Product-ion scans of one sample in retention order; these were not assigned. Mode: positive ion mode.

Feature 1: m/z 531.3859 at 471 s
intense [50-100%]:
531.384
moderate [15-50%]:
117.095 306.331 325.274 371.267 411.387 425.185
faint [0-15%]:
114.050 311.228 339.161

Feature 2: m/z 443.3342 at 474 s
intense [50-100%]:
443.337
faint [0-15%]:
81.072 116.108 125.098 138.055 199.146 216.977 221.015 233.031 298.163

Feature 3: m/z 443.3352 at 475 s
intense [50-100%]:
443.335
faint [0-15%]:
123.120 146.986 162.049 205.114 232.185 255.210 309.170 327.026 441.293

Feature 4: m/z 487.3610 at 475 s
intense [50-100%]:
487.358
faint [0-15%]:
174.011 215.135 227.191 235.034 292.247 293.124 367.199 383.155 386.200

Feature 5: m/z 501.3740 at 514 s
intense [50-100%]:
501.376
moderate [15-50%]:
184.070
faint [0-15%]:
142.951 169.052 185.069 241.030 357.998 358.228 464.301 499.386

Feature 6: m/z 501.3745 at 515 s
intense [50-100%]:
501.375
moderate [15-50%]:
121.014 188.075 267.101 295.057
faint [0-15%]:
118.091 149.129 161.130 243.180 244.129

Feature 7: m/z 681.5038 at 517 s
intense [50-100%]:
325.212
moderate [15-50%]:
326.212 379.281
faint [0-15%]:
184.076 224.278 321.240 323.213 325.161 327.212 380.284

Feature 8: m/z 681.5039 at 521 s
intense [50-100%]:
325.210
moderate [15-50%]:
379.280
faint [0-15%]:
325.256 326.211 339.055 367.246 380.283 399.278 405.306 679.446

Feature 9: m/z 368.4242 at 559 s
intense [50-100%]:
368.422
moderate [15-50%]:
264.271 324.326 325.335
faint [0-15%]:
85.103 93.075 184.073 281.076 326.347 361.175

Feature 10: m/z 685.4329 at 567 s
intense [50-100%]:
685.432
moderate [15-50%]:
282.279
faint [0-15%]:
59.966 87.039 118.091 184.075 441.095 481.347 552.463 667.644

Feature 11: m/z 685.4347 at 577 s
intense [50-100%]:
685.434
faint [0-15%]:
109.097 126.057 177.116 184.074 227.156 300.311 503.423 608.388 683.444

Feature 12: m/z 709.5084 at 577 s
intense [50-100%]:
184.074
moderate [15-50%]:
551.324 607.391 663.448
faint [0-15%]:
48.896 185.076 495.258 552.329 608.395 664.452

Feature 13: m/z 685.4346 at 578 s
intense [50-100%]:
685.433
faint [0-15%]:
107.968 552.324 609.386 611.565 648.628 660.934 666.637 668.355 683.444

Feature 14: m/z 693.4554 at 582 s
intense [50-100%]:
693.457
moderate [15-50%]:
437.207 505.351 607.394 691.459
faint [0-15%]:
327.343 438.213 505.425 517.273 609.362

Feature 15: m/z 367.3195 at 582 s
intense [50-100%]:
324.327
moderate [15-50%]:
83.083 123.120 184.177 242.764 254.286 309.992 325.332 341.244 367.316

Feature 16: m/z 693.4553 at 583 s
intense [50-100%]:
693.450
moderate [15-50%]:
329.243 505.346 691.457
faint [0-15%]:
160.054 228.128 311.278 506.346 551.328 607.398

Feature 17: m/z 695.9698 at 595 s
intense [50-100%]:
87.042 200.121 203.125
moderate [15-50%]:
190.902 261.172 262.176 337.278 663.450 693.461 695.979

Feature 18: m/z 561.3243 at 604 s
intense [50-100%]:
559.385 561.324
moderate [15-50%]:
254.921 282.281 480.258 501.414 515.321 558.447 559.474 559.513

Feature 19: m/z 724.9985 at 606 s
intense [50-100%]:
685.435
moderate [15-50%]:
686.437
faint [0-15%]:
87.044 200.120 203.133 229.140 663.451 685.549 687.451 703.402

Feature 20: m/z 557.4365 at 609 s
intense [50-100%]:
557.432
moderate [15-50%]:
119.004 147.125 382.256 555.337
faint [0-15%]:
101.060 112.997 145.105 495.303 511.456

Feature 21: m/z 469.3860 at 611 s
intense [50-100%]:
469.385
faint [0-15%]:
111.009 191.135 235.126 239.145 284.820 326.811 347.119 425.235 453.342

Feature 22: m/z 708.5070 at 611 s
intense [50-100%]:
184.074
moderate [15-50%]:
117.097 607.388 663.455 664.458
faint [0-15%]:
86.100 185.077 301.046 495.269 608.389

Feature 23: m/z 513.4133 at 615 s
intense [50-100%]:
513.412
moderate [15-50%]:
118.084 256.264 274.803 283.261 284.268 293.019 309.814 326.157 363.787

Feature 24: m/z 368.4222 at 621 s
intense [50-100%]:
368.422
moderate [15-50%]:
324.322
faint [0-15%]:
95.085 149.019 166.153 183.184 184.171 251.938 325.333 352.179

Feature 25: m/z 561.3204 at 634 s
intense [50-100%]:
559.378 559.519 561.320
moderate [15-50%]:
360.989 371.258 515.314 559.467
faint [0-15%]:
117.094 415.326 457.270

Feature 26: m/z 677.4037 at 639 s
intense [50-100%]:
142.940 677.409
moderate [15-50%]:
101.099 206.888 284.804 370.964 475.282 512.277 652.957 675.442

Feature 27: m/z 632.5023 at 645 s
intense [50-100%]:
632.501
moderate [15-50%]:
158.968 179.069 366.210
faint [0-15%]:
191.113 202.128 227.957 262.262 367.196 616.478

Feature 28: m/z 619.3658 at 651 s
intense [50-100%]:
619.368
moderate [15-50%]:
559.514 560.516 617.390 617.449
faint [0-15%]:
90.977 196.099 455.049 526.340 574.356

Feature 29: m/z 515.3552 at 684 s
intense [50-100%]:
515.356
moderate [15-50%]:
184.896
faint [0-15%]:
135.001 176.066 283.261 312.040 318.801 426.809 482.790 513.416

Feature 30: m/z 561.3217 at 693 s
intense [50-100%]:
559.377 559.517 561.324
moderate [15-50%]:
134.013 158.966 226.950 515.323
faint [0-15%]:
135.005 207.208 559.586

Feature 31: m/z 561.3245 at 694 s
intense [50-100%]:
559.380 559.515 561.323
moderate [15-50%]:
515.324
faint [0-15%]:
90.975 144.913 158.959 253.140 281.193 547.811

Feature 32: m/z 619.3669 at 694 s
intense [50-100%]:
619.364
moderate [15-50%]:
184.977 200.952 202.141 216.925 336.921 573.357 616.573 617.482 617.513

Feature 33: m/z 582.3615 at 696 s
intense [50-100%]:
582.363
moderate [15-50%]:
217.834 226.948 232.890 248.875 278.197 282.283 344.777 356.081 378.827

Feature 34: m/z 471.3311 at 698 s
intense [50-100%]:
471.329
faint [0-15%]:
117.955 140.076 172.035 176.029 184.888 201.859 243.134 427.268 469.380

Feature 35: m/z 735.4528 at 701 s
intense [50-100%]:
735.453
moderate [15-50%]:
218.919 226.843 226.880 226.951
faint [0-15%]:
197.919 216.944 279.141 293.138 669.232

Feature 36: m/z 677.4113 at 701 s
intense [50-100%]:
677.416
moderate [15-50%]:
134.016 153.093 213.925 236.137 244.173 339.034 343.942 551.318 619.369

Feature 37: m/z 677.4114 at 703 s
intense [50-100%]:
677.409
moderate [15-50%]:
215.126 216.920 218.919 272.974 306.951 349.222 353.245 596.931 652.941

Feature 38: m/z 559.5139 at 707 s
intense [50-100%]:
559.519
moderate [15-50%]:
80.948 87.045 158.965 473.252 515.304
faint [0-15%]:
218.927 367.142 391.207 523.483

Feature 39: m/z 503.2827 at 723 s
intense [50-100%]:
503.283
moderate [15-50%]:
161.129 176.105 211.052 399.266 403.260 457.278
faint [0-15%]:
162.994 184.890 200.967

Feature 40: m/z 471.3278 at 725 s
intense [50-100%]:
471.330
moderate [15-50%]:
147.999 469.378
faint [0-15%]:
134.018 135.012 200.953 209.047 278.264 431.212 460.672

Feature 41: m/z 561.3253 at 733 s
intense [50-100%]:
559.382 559.517 561.326
moderate [15-50%]:
120.008 140.957
faint [0-15%]:
90.981 134.023 161.016 162.924 507.357

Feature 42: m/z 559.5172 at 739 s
intense [50-100%]:
559.515
moderate [15-50%]:
90.977 158.964 226.947 269.001 354.980 421.248 515.309 517.326
faint [0-15%]:
371.175

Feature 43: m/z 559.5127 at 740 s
intense [50-100%]:
559.514
moderate [15-50%]:
87.043 132.984 158.965 174.029 216.924 222.159 226.954 285.045 524.889

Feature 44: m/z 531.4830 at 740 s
intense [50-100%]:
531.481
moderate [15-50%]:
226.952
faint [0-15%]:
90.974 118.969 158.963 162.048 243.303 343.214 343.818 507.341

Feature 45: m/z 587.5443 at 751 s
intense [50-100%]:
587.544
moderate [15-50%]:
216.918 226.817 423.177
faint [0-15%]:
135.002 218.922 236.088 256.910 319.000 575.039

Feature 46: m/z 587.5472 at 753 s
intense [50-100%]:
587.546
moderate [15-50%]:
216.919 226.951
faint [0-15%]:
90.977 117.961 217.075 218.924 269.993 320.800 554.375

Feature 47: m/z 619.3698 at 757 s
intense [50-100%]:
619.372
faint [0-15%]:
158.963 216.928 232.131 240.970 287.005 579.005 582.857 602.464 617.399

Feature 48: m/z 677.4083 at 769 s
intense [50-100%]:
677.409
moderate [15-50%]:
216.932
faint [0-15%]:
144.997 282.278 344.203 375.251 415.924 442.969 527.030 562.504

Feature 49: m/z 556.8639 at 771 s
intense [50-100%]:
226.950 318.993 553.861 554.343
moderate [15-50%]:
163.000 194.032 204.137 371.238 548.865 553.331

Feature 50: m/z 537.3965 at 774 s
intense [50-100%]:
537.395
moderate [15-50%]:
252.267 264.268 282.279
faint [0-15%]:
162.995 265.271 426.798 497.041 510.420 520.523

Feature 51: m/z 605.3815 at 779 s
intense [50-100%]:
537.391
moderate [15-50%]:
538.397 539.392 585.295 603.406 605.383
faint [0-15%]:
221.089 234.961 243.288 431.121

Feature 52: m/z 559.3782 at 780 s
intense [50-100%]:
559.376
faint [0-15%]:
158.128 230.866 242.288 287.165 425.252 427.180 470.309 515.313 540.675

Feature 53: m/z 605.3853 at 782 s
intense [50-100%]:
537.393
moderate [15-50%]:
538.397 539.403 603.403
faint [0-15%]:
121.890 477.275 517.458 540.373 602.271 602.457

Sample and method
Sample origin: Mus musculus
Instrument: maXis
Health: healthy
Method: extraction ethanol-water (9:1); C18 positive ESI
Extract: ethanol-water (9:1)
Sex: female
Genotype: specific pathogen free
Study: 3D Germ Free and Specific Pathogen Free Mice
